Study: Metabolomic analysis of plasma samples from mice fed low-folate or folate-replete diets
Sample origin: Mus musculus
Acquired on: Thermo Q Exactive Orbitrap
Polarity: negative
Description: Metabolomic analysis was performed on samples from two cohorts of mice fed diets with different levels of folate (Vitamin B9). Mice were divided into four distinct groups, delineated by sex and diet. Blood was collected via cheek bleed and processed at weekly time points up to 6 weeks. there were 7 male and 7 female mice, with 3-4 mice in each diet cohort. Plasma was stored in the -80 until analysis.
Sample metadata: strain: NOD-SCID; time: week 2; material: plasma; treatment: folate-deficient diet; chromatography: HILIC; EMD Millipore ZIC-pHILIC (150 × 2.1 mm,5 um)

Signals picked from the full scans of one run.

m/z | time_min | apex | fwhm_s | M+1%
203.093 | 8.54 | 5.1e4 | 6 | -
194.997 | 8.54 | 5.0e4 | 9 | -
314.849 | 8.54 | 5.0e4 | 6 | -
195.011 | 8.54 | 4.4e4 | 7 | -
191.057 | 8.54 | 4.1e4 | 33 | -
204.031 | 8.54 | 4.0e4 | 9 | -
305.055 | 8.54 | 3.9e4 | 8 | -
173.010 | 8.56 | 3.1e5 | 11 | -
114.031 | 8.56 | 1.9e5 | 14 | -
111.009 | 8.56 | 1.4e5 | 9 | -
232.083 | 8.56 | 1.3e5 | 7 | -
149.046 | 8.56 | 9.5e4 | 16 | -
374.870 | 8.56 | 9.2e4 | 7 | -
201.077 | 8.56 | 7.5e4 | 6 | -
292.005 | 8.56 | 7.3e4 | 13 | -
256.879 | 8.56 | 5.2e4 | 8 | -
210.983 | 8.56 | 4.2e4 | 9 | -
221.155 | 8.56 | 3.8e4 | 7 | -
217.049 | 8.58 | 2.2e5 | 9 | -
276.932 | 8.58 | 1.9e5 | 11 | -
239.116 | 8.58 | 1.3e5 | 13 | -
262.094 | 8.58 | 1.2e5 | 8 | -
208.986 | 8.58 | 1.1e5 | 14 | -
226.013 | 8.58 | 1.0e5 | 9 | -
270.899 | 8.58 | 9.1e4 | 9 | -
290.007 | 8.58 | 8.5e4 | 13 | -
376.867 | 8.58 | 7.9e4 | 7 | -
888.323 | 8.58 | 7.7e4 | 20 | -
417.181 | 8.58 | 7.1e4 | 8 | -
219.046 | 8.58 | 6.3e4 | 13 | -
301.105 | 8.58 | 5.9e4 | 7 | -
356.859 | 8.58 | 5.6e4 | 6 | -
648.147 | 8.58 | 5.4e4 | 7 | -
316.903 | 8.58 | 4.0e4 | 6 | -
280.096 | 8.58 | 3.7e4 | 8 | -
216.810 | 8.58 | 3.6e4 | 9 | -
209.935 | 8.60 | 3.2e5 | 8 | 14
136.878 | 8.60 | 3.0e5 | 12 | -
138.876 | 8.60 | 2.9e5 | 13 | -
268.902 | 8.60 | 2.3e5 | 7 | -
311.913 | 8.60 | 1.9e5 | 8 | -
177.041 | 8.60 | 1.8e5 | 19 | -
140.873 | 8.60 | 1.3e5 | 11 | -
260.918 | 8.60 | 6.9e4 | 14 | -
336.961 | 8.60 | 4.9e4 | 12 | -
329.153 | 8.60 | 4.9e4 | 6 | -
145.062 | 8.60 | 4.3e4 | 9 | -
247.041 | 8.60 | 4.2e4 | 9 | -
440.934 | 8.60 | 3.8e4 | 7 | -
174.955 | 8.60 | 3.6e4 | 7 | -
336.899 | 8.62 | 2.6e5 | 8 | 23
329.923 | 8.62 | 1.3e5 | 9 | -
152.884 | 8.62 | 9.4e4 | 22 | -
986.692 | 8.62 | 9.2e4 | 24 | -
259.921 | 8.62 | 9.1e4 | 11 | -
335.903 | 8.62 | 8.3e4 | 8 | -
212.929 | 8.62 | 7.8e4 | 11 | -
152.872 | 8.62 | 7.8e4 | 15 | -
289.909 | 8.62 | 7.5e4 | 9 | -
285.046 | 8.62 | 6.3e4 | 9 | -
266.804 | 8.62 | 5.7e4 | 13 | -
275.936 | 8.62 | 5.6e4 | 9 | -
999.014 | 8.62 | 5.0e4 | 10 | -
218.811 | 8.62 | 3.6e4 | 12 | -
287.912 | 8.64 | 2.0e5 | 13 | -
362.957 | 8.64 | 1.8e5 | 7 | 28
842.307 | 8.64 | 1.7e5 | 12 | 44
234.922 | 8.64 | 1.5e5 | 13 | -
257.925 | 8.64 | 1.3e5 | 9 | -
310.903 | 8.64 | 1.1e5 | 13 | -
197.958 | 8.64 | 6.5e4 | 12 | -
290.906 | 8.64 | 5.7e4 | 12 | -
220.808 | 8.64 | 4.9e4 | 7 | -
166.044 | 8.64 | 4.6e4 | 9 | -
212.840 | 8.64 | 4.0e4 | 8 | -
277.051 | 8.64 | 3.8e4 | 6 | -
277.932 | 8.64 | 3.7e4 | 8 | -
198.089 | 8.66 | 3.3e5 | 11 | -
438.985 | 8.66 | 3.1e5 | 12 | 17
233.925 | 8.66 | 2.0e5 | 13 | -
990.800 | 8.66 | 1.4e5 | 14 | -
150.887 | 8.66 | 1.1e5 | 21 | -
247.061 | 8.66 | 1.1e5 | 16 | -
320.093 | 8.66 | 1.0e5 | 12 | -
292.892 | 8.66 | 1.0e5 | 12 | -
396.985 | 8.66 | 9.9e4 | 10 | -
71.014 | 8.66 | 9.9e4 | 9 | -
464.982 | 8.66 | 9.3e4 | 8 | -
172.073 | 8.66 | 8.6e4 | 13 | -
148.864 | 8.66 | 8.5e4 | 14 | -
134.884 | 8.66 | 7.2e4 | 8 | -
363.972 | 8.66 | 6.9e4 | 17 | -
269.014 | 8.66 | 6.8e4 | 7 | -
366.887 | 8.66 | 5.3e4 | 12 | -
161.843 | 8.66 | 5.2e4 | 9 | -
198.955 | 8.68 | 3.0e5 | 12 | -
146.867 | 8.68 | 2.4e5 | 14 | -
144.870 | 8.68 | 2.4e5 | 14 | -
549.057 | 8.68 | 1.6e5 | 12 | 22
364.890 | 8.68 | 1.1e5 | 13 | -
420.647 | 8.68 | 9.5e4 | 12 | -
304.017 | 8.68 | 9.4e4 | 21 | -
406.903 | 8.68 | 7.9e4 | 11 | -
387.004 | 8.68 | 6.8e4 | 8 | -
463.985 | 8.68 | 6.7e4 | 5 | -
154.881 | 8.68 | 5.2e4 | 8 | -
162.843 | 8.68 | 4.8e4 | 13 | -
840.538 | 8.68 | 4.0e4 | 9 | -
420.975 | 8.68 | 3.6e4 | 6 | -
794.551 | 8.70 | 1.6e5 | 12 | -
223.009 | 8.70 | 8.1e4 | 7 | -
437.989 | 8.70 | 6.8e4 | 8 | -
323.009 | 8.70 | 6.4e4 | 6 | -
353.090 | 8.70 | 6.3e4 | 5 | -
206.104 | 8.70 | 6.1e4 | 8 | -
516.962 | 8.70 | 5.9e4 | 6 | -
227.104 | 8.70 | 4.9e4 | 14 | -
447.032 | 8.70 | 4.6e4 | 7 | -
370.870 | 8.70 | 4.6e4 | 8 | -
250.146 | 8.70 | 4.3e4 | 5 | -
221.012 | 8.70 | 3.9e4 | 7 | -
265.020 | 8.72 | 1.7e5 | 10 | -
346.892 | 8.72 | 9.8e4 | 7 | -
822.567 | 8.72 | 8.5e4 | 14 | -
548.060 | 8.72 | 8.3e4 | 15 | -
323.001 | 8.72 | 7.3e4 | 6 | -
264.023 | 8.72 | 5.7e4 | 5 | -
252.942 | 8.72 | 5.5e4 | 13 | -
326.066 | 8.72 | 5.2e4 | 8 | -
796.549 | 8.72 | 4.8e4 | 11 | -
250.094 | 8.74 | 4.4e5 | 9 | 16
130.051 | 8.74 | 2.6e5 | 9 | -
506.060 | 8.74 | 2.5e5 | 10 | -
189.089 | 8.74 | 2.0e5 | 8 | -
105.019 | 8.74 | 1.7e5 | 15 | -
96.922 | 8.74 | 1.6e5 | 17 | -
792.537 | 8.74 | 1.4e5 | 19 | 68
306.013 | 8.74 | 9.2e4 | 16 | -
285.115 | 8.74 | 8.4e4 | 12 | -
991.022 | 8.74 | 6.4e4 | 12 | -
370.989 | 8.74 | 6.4e4 | 7 | -
306.077 | 8.74 | 4.0e4 | 16 | -
507.057 | 8.76 | 4.7e5 | 10 | 40
71.014 | 8.76 | 2.8e5 | 6 | -
160.062 | 8.76 | 2.6e5 | 10 | -
290.089 | 8.76 | 1.7e5 | 10 | -
384.972 | 8.76 | 1.0e5 | 14 | -
110.899 | 8.76 | 8.6e4 | 15 | -
241.030 | 8.76 | 8.4e4 | 10 | -
102.020 | 8.76 | 6.7e4 | 15 | -
239.023 | 8.76 | 5.7e4 | 9 | -
470.083 | 8.78 | 3.5e5 | 10 | -
275.054 | 8.78 | 1.3e5 | 17 | -
986.913 | 8.78 | 1.0e5 | 22 | -
108.902 | 8.78 | 9.9e4 | 20 | -
402.087 | 8.78 | 7.8e4 | 10 | -
361.975 | 8.78 | 7.1e4 | 13 | -
395.097 | 8.78 | 6.4e4 | 5 | -
991.130 | 8.78 | 6.2e4 | 10 | -
236.115 | 8.78 | 6.0e4 | 7 | -
158.083 | 8.78 | 4.6e4 | 16 | -
217.019 | 8.80 | 3.6e5 | 10 | -
217.021 | 8.80 | 2.9e5 | 12 | -
403.083 | 8.80 | 2.5e5 | 12 | 28
425.065 | 8.80 | 2.4e5 | 12 | -
233.044 | 8.80 | 1.9e5 | 9 | -
88.004 | 8.80 | 1.7e5 | 13 | -
342.131 | 8.80 | 1.4e5 | 14 | -
217.114 | 8.80 | 1.3e5 | 9 | -
211.974 | 8.80 | 1.1e5 | 8 | -
424.069 | 8.80 | 1.1e5 | 9 | -
216.945 | 8.80 | 1.0e5 | 9 | -
135.895 | 8.80 | 9.6e4 | 22 | -
303.234 | 8.80 | 8.8e4 | 14 | -
106.041 | 8.80 | 7.7e4 | 16 | -
185.082 | 8.80 | 7.6e4 | 25 | -
202.073 | 8.80 | 5.9e4 | 14 | -
117.056 | 8.80 | 5.1e4 | 21 | -
127.015 | 8.80 | 4.7e4 | 16 | -
379.070 | 8.82 | 3.5e5 | 12 | -
162.839 | 8.82 | 3.3e5 | 8 | -
138.860 | 8.82 | 2.8e5 | 27 | -
117.020 | 8.82 | 2.6e5 | 22 | -
136.892 | 8.82 | 1.9e5 | 27 | -
116.035 | 8.82 | 1.6e5 | 10 | -
157.051 | 8.82 | 1.5e5 | 28 | -
142.051 | 8.82 | 1.3e5 | 21 | -
427.062 | 8.82 | 1.3e5 | 7 | -
217.016 | 8.82 | 1.2e5 | 8 | -
213.972 | 8.82 | 1.0e5 | 8 | -
220.808 | 8.82 | 9.8e4 | 6 | -
82.954 | 8.82 | 9.7e4 | 15 | -
187.098 | 8.82 | 9.0e4 | 10 | -
483.023 | 8.82 | 7.3e4 | 9 | -
83.025 | 8.82 | 6.6e4 | 15 | -
297.244 | 8.82 | 5.3e4 | 42 | -
258.983 | 8.84 | 3.3e5 | 8 | -
160.842 | 8.84 | 3.2e5 | 10 | -
260.981 | 8.84 | 2.7e5 | 8 | -
215.118 | 8.84 | 2.0e5 | 16 | -
253.915 | 8.84 | 8.9e4 | 6 | -
187.062 | 8.84 | 6.3e4 | 14 | -
987.133 | 8.84 | 6.0e4 | 9 | -
468.154 | 8.84 | 5.9e4 | 13 | -
295.229 | 8.84 | 5.7e4 | 28 | -
72.009 | 8.84 | 5.7e4 | 8 | -
177.092 | 8.84 | 4.2e4 | 17 | -
159.067 | 8.85 | 9.8e4 | 15 | -
347.076 | 8.85 | 8.9e4 | 36 | -
161.010 | 8.85 | 7.5e4 | 36 | -
367.130 | 8.87 | 2.0e5 | 30 | -
305.104 | 8.87 | 1.7e5 | 8 | -
370.114 | 8.87 | 1.4e5 | 31 | -
164.836 | 8.87 | 1.2e5 | 12 | -
888.119 | 8.87 | 1.1e5 | 5 | -
173.082 | 8.87 | 6.6e4 | 14 | -
78.958 | 8.87 | 5.0e4 | 7 | -
195.811 | 8.89 | 4.2e5 | 13 | -
80.965 | 8.89 | 4.0e5 | 368 | -
199.805 | 8.89 | 2.5e5 | 12 | -
74.025 | 8.89 | 1.9e5 | 10 | -
322.083 | 8.89 | 1.6e5 | 13 | -
350.032 | 8.89 | 1.0e5 | 8 | -
135.045 | 8.89 | 5.0e4 | 52 | -
481.101 | 8.89 | 4.8e4 | 9 | -
397.080 | 8.89 | 4.8e4 | 15 | -
212.021 | 8.91 | 2.4e5 | 17 | -
367.126 | 8.91 | 1.3e5 | 23 | -
176.010 | 8.91 | 1.1e5 | 12 | -
154.068 | 8.91 | 9.6e4 | 12 | -
294.013 | 8.91 | 6.9e4 | 24 | -
248.974 | 8.91 | 6.8e4 | 68 | -
123.057 | 8.91 | 6.5e4 | 139 | -
201.802 | 8.91 | 6.2e4 | 22 | -
303.125 | 8.91 | 5.9e4 | 21 | -
352.029 | 8.91 | 5.8e4 | 12 | -
127.020 | 8.91 | 4.0e4 | 7 | -
226.049 | 8.93 | 2.3e5 | 10 | -
177.041 | 8.93 | 1.7e5 | 17 | -
110.072 | 8.93 | 1.3e5 | 13 | -
152.996 | 8.93 | 1.2e5 | 10 | -
264.161 | 8.93 | 7.6e4 | 350 | -
280.237 | 8.93 | 6.0e4 | 20 | -
170.119 | 8.93 | 5.6e4 | 15 | -
118.041 | 8.93 | 5.5e4 | 14 | -
375.155 | 8.93 | 5.2e4 | 9 | -
148.044 | 8.93 | 4.7e4 | 21 | -
385.117 | 8.95 | 2.0e5 | 27 | -
411.166 | 8.95 | 1.9e5 | 8 | -
887.923 | 8.95 | 1.7e5 | 12 | -
137.036 | 8.95 | 1.6e5 | 16 | -
199.000 | 8.95 | 1.2e5 | 72 | -
78.959 | 8.95 | 1.0e5 | 8 | -
367.137 | 8.95 | 9.6e4 | 22 | -
221.033 | 8.95 | 7.5e4 | 14 | -
393.103 | 8.95 | 7.3e4 | 28 | -
127.077 | 8.95 | 6.8e4 | 71 | -
91.778 | 8.95 | 6.5e4 | 31 | -
271.103 | 8.95 | 5.4e4 | 8 | -
324.102 | 8.95 | 5.2e4 | 8 | -
427.127 | 8.95 | 4.6e4 | 12 | -
136.992 | 8.95 | 3.6e4 | 13 | -
162.071 | 8.97 | 2.6e5 | 16 | -
316.117 | 8.97 | 2.3e5 | 13 | -
162.077 | 8.97 | 1.2e5 | 25 | -
554.213 | 8.97 | 1.0e5 | 5 | -
166.994 | 8.97 | 7.7e4 | 51 | -
302.102 | 8.97 | 6.2e4 | 12 | -
166.039 | 8.97 | 5.0e4 | 9 | -
196.073 | 8.97 | 4.7e4 | 12 | -
145.999 | 8.97 | 4.3e4 | 8 | -
144.067 | 8.97 | 4.0e4 | 29 | -
328.117 | 8.99 | 3.5e5 | 12 | -
125.900 | 8.99 | 3.1e5 | 8 | -
188.021 | 8.99 | 2.4e5 | 12 | -
155.060 | 8.99 | 1.8e5 | 15 | -
343.138 | 8.99 | 1.0e5 | 22 | -
112.052 | 8.99 | 1.0e5 | 13 | -
341.151 | 8.99 | 1.0e5 | 10 | -
118.080 | 8.99 | 9.9e4 | 9 | -
190.018 | 8.99 | 9.4e4 | 10 | -
297.048 | 8.99 | 8.6e4 | 8 | -
136.052 | 8.99 | 8.3e4 | 13 | -
223.029 | 8.99 | 8.2e4 | 24 | -
367.069 | 8.99 | 8.0e4 | 9 | -
342.112 | 8.99 | 7.6e4 | 13 | -
316.125 | 8.99 | 7.4e4 | 6 | -
214.019 | 8.99 | 7.3e4 | 18 | -
219.181 | 8.99 | 7.0e4 | 25 | -
445.124 | 8.99 | 6.9e4 | 6 | -
420.177 | 8.99 | 6.9e4 | 5 | -
366.920 | 8.99 | 6.1e4 | 30 | -
843.563 | 8.99 | 5.8e4 | 17 | -
331.114 | 8.99 | 5.3e4 | 15 | -
228.965 | 8.99 | 4.7e4 | 8 | -
306.077 | 8.99 | 4.6e4 | 13 | -
288.121 | 8.99 | 4.2e4 | 5 | -
95.025 | 8.99 | 4.1e4 | 7 | -
479.089 | 8.99 | 3.9e4 | 8 | -
334.126 | 9.01 | 2.4e5 | 19 | -
436.160 | 9.01 | 1.3e5 | 12 | -
137.025 | 9.01 | 8.0e4 | 29 | -
152.036 | 9.01 | 4.9e4 | 13 | -
141.020 | 9.01 | 4.6e4 | 38 | -
84.009 | 9.01 | 4.5e4 | 17 | -
85.009 | 9.01 | 3.8e4 | 21 | -
77.970 | 9.01 | 3.6e4 | 12 | -
439.149 | 9.03 | 3.3e5 | 14 | 24
352.094 | 9.03 | 3.0e5 | 10 | -
283.114 | 9.03 | 1.9e5 | 9 | -
215.056 | 9.03 | 8.8e4 | 15 | -
299.025 | 9.03 | 5.3e4 | 12 | -
92.048 | 9.05 | 3.0e5 | 12 | -
310.115 | 9.05 | 1.5e5 | 13 | -
83.014 | 9.05 | 1.5e5 | 17 | -
212.066 | 9.05 | 1.1e5 | 10 | -
224.066 | 9.05 | 9.9e4 | 10 | -
152.044 | 9.05 | 9.9e4 | 9 | -
103.999 | 9.05 | 8.7e4 | 103 | -
185.056 | 9.05 | 8.2e4 | 13 | -
520.158 | 9.05 | 7.7e4 | 10 | -
116.973 | 9.05 | 6.6e4 | 17 | -
134.047 | 9.05 | 6.4e4 | 54 | -
464.097 | 9.05 | 6.3e4 | 12 | -
340.126 | 9.05 | 4.8e4 | 7 | -
462.097 | 9.05 | 4.8e4 | 17 | -
192.989 | 9.05 | 4.5e4 | 13 | -
124.041 | 9.05 | 4.1e4 | 15 | -
96.978 | 9.07 | 2.0e5 | 121 | -
268.104 | 9.07 | 8.0e4 | 8 | -
249.150 | 9.07 | 7.9e4 | 226 | -
184.062 | 9.07 | 4.5e4 | 15 | -
212.055 | 9.07 | 3.9e4 | 7 | -
125.001 | 9.07 | 3.9e4 | 8 | -
143.072 | 9.09 | 9.5e4 | 42 | -
215.812 | 9.09 | 7.1e4 | 13 | -
215.010 | 9.09 | 5.1e4 | 12 | -
533.154 | 9.09 | 3.7e4 | 8 | -
275.000 | 9.11 | 2.0e5 | 15 | -
215.019 | 9.11 | 1.6e5 | 13 | -
125.018 | 9.11 | 9.1e4 | 13 | -
217.016 | 9.11 | 5.8e4 | 8 | -
544.157 | 9.11 | 5.1e4 | 12 | -
132.039 | 9.11 | 4.7e4 | 29 | -
280.237 | 9.11 | 3.8e4 | 7 | -
176.044 | 9.12 | 2.0e5 | 20 | -
141.017 | 9.12 | 1.4e5 | 17 | -
218.811 | 9.12 | 1.1e5 | 13 | -
257.820 | 9.12 | 1.0e5 | 8 | -
219.809 | 9.12 | 7.8e4 | 12 | -
146.025 | 9.12 | 5.8e4 | 43 | -
235.041 | 9.12 | 4.1e4 | 8 | -
309.083 | 9.12 | 3.7e4 | 6 | -
174.829 | 9.14 | 3.8e5 | 10 | -
153.017 | 9.14 | 1.9e5 | 12 | -
73.030 | 9.14 | 1.7e5 | 32 | -
220.808 | 9.14 | 1.3e5 | 10 | -
176.826 | 9.14 | 1.3e5 | 10 | -
72.993 | 9.14 | 1.2e5 | 19 | -
261.060 | 9.14 | 8.5e4 | 7 | -
303.922 | 9.14 | 7.3e4 | 7 | -
214.811 | 9.14 | 6.5e4 | 17 | -
553.163 | 9.14 | 6.1e4 | 15 | -
757.206 | 9.14 | 4.8e4 | 7 | -
285.027 | 9.14 | 4.2e4 | 10 | -
149.046 | 9.16 | 2.0e5 | 16 | -
75.009 | 9.16 | 2.0e5 | 32 | -
83.014 | 9.16 | 1.9e5 | 12 | -
118.981 | 9.16 | 1.5e5 | 14 | -
239.023 | 9.16 | 1.3e5 | 21 | -
255.822 | 9.16 | 1.0e5 | 9 | -
307.085 | 9.16 | 1.0e5 | 14 | -
148.991 | 9.16 | 9.9e4 | 16 | -
427.073 | 9.16 | 9.2e4 | 27 | -
221.012 | 9.16 | 9.1e4 | 17 | -
390.145 | 9.16 | 9.1e4 | 16 | -
127.021 | 9.16 | 7.4e4 | 12 | -
470.083 | 9.16 | 6.5e4 | 16 | -
276.997 | 9.16 | 6.3e4 | 24 | -
341.896 | 9.16 | 5.9e4 | 10 | -
305.919 | 9.16 | 5.5e4 | 7 | -
247.130 | 9.16 | 5.4e4 | 9 | -
159.030 | 9.16 | 4.9e4 | 21 | -
523.061 | 9.16 | 4.9e4 | 19 | -
141.005 | 9.16 | 4.4e4 | 7 | -
257.034 | 9.16 | 4.4e4 | 8 | -
218.041 | 9.16 | 4.3e4 | 14 | -
221.183 | 9.16 | 4.2e4 | 20 | -
125.025 | 9.18 | 2.4e5 | 20 | -
463.094 | 9.18 | 1.9e5 | 20 | -
401.076 | 9.18 | 9.6e4 | 12 | -
216.810 | 9.18 | 7.6e4 | 21 | -
339.898 | 9.18 | 7.4e4 | 8 | -
569.153 | 9.18 | 6.2e4 | 8 | -
490.978 | 9.18 | 5.1e4 | 9 | -
300.113 | 9.18 | 4.9e4 | 13 | -
247.063 | 9.18 | 4.5e4 | 10 | -
324.119 | 9.18 | 4.2e4 | 7 | -
169.124 | 9.18 | 4.1e4 | 8 | -
256.990 | 9.18 | 3.7e4 | 8 | -
